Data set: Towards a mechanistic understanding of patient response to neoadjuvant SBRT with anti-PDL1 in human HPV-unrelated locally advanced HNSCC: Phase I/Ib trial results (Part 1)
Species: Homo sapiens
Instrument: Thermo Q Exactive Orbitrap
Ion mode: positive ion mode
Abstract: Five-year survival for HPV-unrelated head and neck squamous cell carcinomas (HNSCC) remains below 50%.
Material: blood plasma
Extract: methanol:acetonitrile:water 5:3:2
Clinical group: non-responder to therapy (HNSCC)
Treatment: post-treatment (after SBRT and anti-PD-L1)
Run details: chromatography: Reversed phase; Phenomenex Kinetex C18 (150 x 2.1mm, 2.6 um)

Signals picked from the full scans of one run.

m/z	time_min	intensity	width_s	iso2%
154.123	1.72	9.8e6	2	-
160.060	1.72	1.4e6	12	-
102.055	1.72	1.2e6	17	-
152.071	1.72	9.0e5	2	-
137.096	1.72	8.6e5	2	-
146.060	1.72	8.2e5	1	-
261.144	1.72	7.8e5	2	-
239.149	1.72	7.7e5	2	-
253.128	1.72	7.4e5	1	-
159.092	1.72	6.8e5	1	-
298.186	1.72	5.6e5	2	-
155.107	1.72	5.1e5	2	-
270.154	1.72	5.0e5	1	-
173.130	1.72	4.9e5	1	-
119.086	1.72	4.7e5	2	-
95.086	1.72	4.5e5	2	-
118.065	1.72	4.4e5	1	-
144.081	1.72	3.7e5	1	-
181.072	1.73	2.7e6	2	-
407.221	1.73	8.0e5	1	-
232.064	1.73	6.7e5	2	-
134.045	1.73	4.6e5	16	-
284.134	1.73	4.3e5	1	-
81.521	1.73	3.8e5	5	-
110.020	1.73	3.8e5	7	-
119.082	1.73	1.5e6	14	-
300.201	1.73	9.7e5	1	-
94.046	1.73	6.9e5	16	-
283.175	1.73	6.1e5	2	-
342.212	1.73	5.7e5	2	-
608.312	1.73	5.6e5	1	-
235.092	1.74	8.6e6	12	-
246.170	1.74	4.6e6	2	-
314.180	1.74	1.3e6	2	-
318.191	1.74	1.0e6	1	-
227.175	1.74	7.7e5	2	-
113.060	1.74	5.8e5	80	-
118.050	1.74	5.7e5	14	-
297.154	1.74	5.2e5	1	-
316.154	1.74	5.1e5	1	-
265.203	1.74	2.5e7	2	-
294.101	1.74	6.2e6	13	-
529.399	1.74	2.4e6	1	-
328.160	1.74	2.3e6	1	-
344.227	1.74	2.2e6	2	-
356.191	1.74	1.2e6	1	-
333.115	1.74	6.7e5	1	-
189.087	1.74	6.1e5	9	-
327.201	1.74	4.7e5	2	-
386.238	1.74	4.3e5	2	-
439.166	1.74	4.1e5	1	-
478.207	1.74	3.6e5	2	-
332.140	1.75	1.6e7	2	2
207.149	1.75	9.3e6	1	-
372.186	1.75	4.1e6	1	-
388.254	1.75	3.5e6	1	-
358.207	1.75	2.8e6	2	-
200.074	1.75	1.3e6	1	-
247.144	1.75	1.2e6	2	-
111.040	1.75	7.7e5	7	-
506.169	1.75	5.4e5	1	-
341.180	1.75	4.3e5	1	-
371.227	1.75	4.3e5	1	-
166.574	1.75	3.9e5	2	-
441.182	1.76	8.5e6	1	34
402.233	1.76	2.3e6	1	-
432.280	1.76	1.4e6	1	-
416.212	1.76	1.3e6	2	-
427.166	1.76	7.0e5	2	-
224.084	1.76	1.2e6	1	29
446.259	1.76	6.9e5	2	-
476.306	1.76	6.7e5	1	-
160.133	1.76	3.7e5	2	-
238.099	1.77	1.9e6	2	32
114.092	1.77	1.3e6	2	-
235.180	1.77	3.9e7	2	1
195.088	1.77	5.0e6	2	-
265.118	1.77	1.9e6	2	-
86.097	1.77	5.9e5	1	-
132.066	1.77	4.9e5	12	-
601.219	1.77	4.9e5	1	-
243.134	1.78	6.5e5	2	-
737.730	1.78	4.1e5	1	-
425.187	1.79	6.6e7	2	35
411.171	1.79	9.2e5	2	36
505.153	1.79	8.2e5	2	31
429.179	1.79	7.6e5	2	-
118.065	1.79	5.9e5	2	-
126.129	1.79	5.4e5	2	-
180.065	1.79	1.7e6	2	-
105.034	1.79	1.0e6	2	-
84.058	1.79	4.7e5	5	-
251.175	1.79	4.0e5	2	-
404.191	1.80	6.6e5	2	-
366.139	1.80	4.0e5	2	-
138.055	1.81	1.5e6	2	-
314.142	1.81	6.8e5	2	-
274.092	1.81	6.4e5	2	-
257.149	1.81	4.4e5	2	-
292.102	1.81	3.6e5	2	-
144.066	1.81	3.6e5	3	-
84.058	1.82	4.5e5	1	-
286.201	1.82	1.4e6	3	-
218.211	1.82	4.5e5	3	-
229.097	1.83	6.0e6	2	-
159.092	1.83	3.2e6	2	-
130.065	1.83	2.7e6	2	-
146.060	1.83	4.0e5	3	-
247.107	1.84	7.0e7	2	1
201.102	1.84	8.2e6	2	-
188.070	1.84	5.5e6	2	-
205.097	1.84	5.2e6	2	-
315.079	1.84	4.4e6	4	-
269.089	1.84	3.0e6	2	-
130.050	1.84	1.3e6	22	-
493.208	1.84	1.1e6	2	-
187.086	1.84	5.0e5	2	-
393.151	1.84	4.8e5	2	-
285.063	1.84	4.5e5	2	-
248.105	1.84	4.5e5	3	-
172.133	1.84	4.3e5	3	-
132.081	1.84	3.7e5	2	-
177.127	1.84	3.2e6	3	-
292.165	1.84	2.4e6	2	-
388.196	1.84	1.5e6	2	-
310.201	1.84	1.5e6	3	-
371.170	1.84	1.1e6	3	-
353.159	1.84	7.9e5	3	-
149.096	1.84	6.2e5	3	-
195.138	1.84	5.5e5	2	-
335.148	1.84	4.6e5	3	-
118.087	1.85	1.6e6	6	-
167.085	1.85	3.6e5	2	-
288.217	1.85	8.5e5	2	-
137.132	1.85	4.9e5	3	-
209.117	1.85	4.3e5	3	-
122.547	1.86	6.7e5	7	-
384.082	1.86	7.2e7	3	4
200.037	1.86	8.4e6	2	4
368.087	1.86	3.2e6	2	4
439.166	1.86	1.8e6	3	42
366.071	1.86	1.7e6	3	-
138.055	1.86	1.7e6	2	-
153.078	1.86	7.6e5	2	-
406.064	1.86	7.3e5	3	-
104.107	1.86	6.8e5	3	-
83.061	1.88	1.0e8	11	-
84.081	1.88	1.9e6	15	-
466.177	1.88	4.8e5	3	-
521.343	1.88	4.8e5	8	-
522.355	1.89	1.7e6	7	-
314.232	1.89	1.3e6	3	-
213.196	1.89	1.2e6	3	-
114.074	1.89	9.6e5	7	-
494.324	1.89	8.1e5	7	-
246.243	1.89	5.5e5	2	-
101.071	1.89	5.5e5	11	-
480.016	1.89	4.7e5	3	15
163.133	1.89	3.9e5	3	-
585.270	1.89	4.7e5	4	-
74.097	1.91	4.3e6	9	-
97.077	1.91	1.3e6	9	-
263.029	1.91	6.4e5	3	-
102.128	1.91	4.6e5	10	-
122.097	1.91	3.6e6	3	-
183.078	1.91	7.0e5	3	-
400.077	1.93	1.3e7	2	4
544.340	1.93	2.2e6	5	-
372.202	1.93	2.0e6	2	-
520.340	1.93	1.7e6	8	-
316.248	1.93	9.8e5	2	-
319.154	1.93	7.6e5	2	-
337.164	1.93	7.0e5	2	-
354.072	1.93	5.1e5	4	-
518.322	1.93	4.4e5	5	-
735.572	1.93	3.6e5	10	-
496.339	1.94	2.0e7	5	5
703.574	1.94	4.4e6	7	12
525.374	1.94	9.1e5	7	-
84.058	1.94	8.8e5	10	-
701.559	1.94	6.9e5	7	-
226.180	1.94	4.9e5	3	-
450.182	1.96	8.2e5	2	42
758.569	1.96	9.1e6	6	-
760.584	1.96	5.6e6	5	11
782.569	1.96	3.5e6	9	-
524.371	1.96	3.0e6	7	-
786.600	1.96	2.8e6	9	19
784.584	1.96	2.3e6	9	-
274.274	1.96	1.3e6	2	-
184.073	1.96	1.3e6	6	-
241.227	1.96	1.2e6	3	-
808.584	1.96	9.8e5	9	-
774.600	1.96	8.6e5	5	-
734.569	1.96	7.9e5	10	-
545.343	1.96	7.4e5	5	-
810.599	1.96	7.1e5	9	-
186.131	1.96	6.6e5	8	-
342.264	1.96	6.3e5	2	-
748.584	1.96	6.0e5	8	16
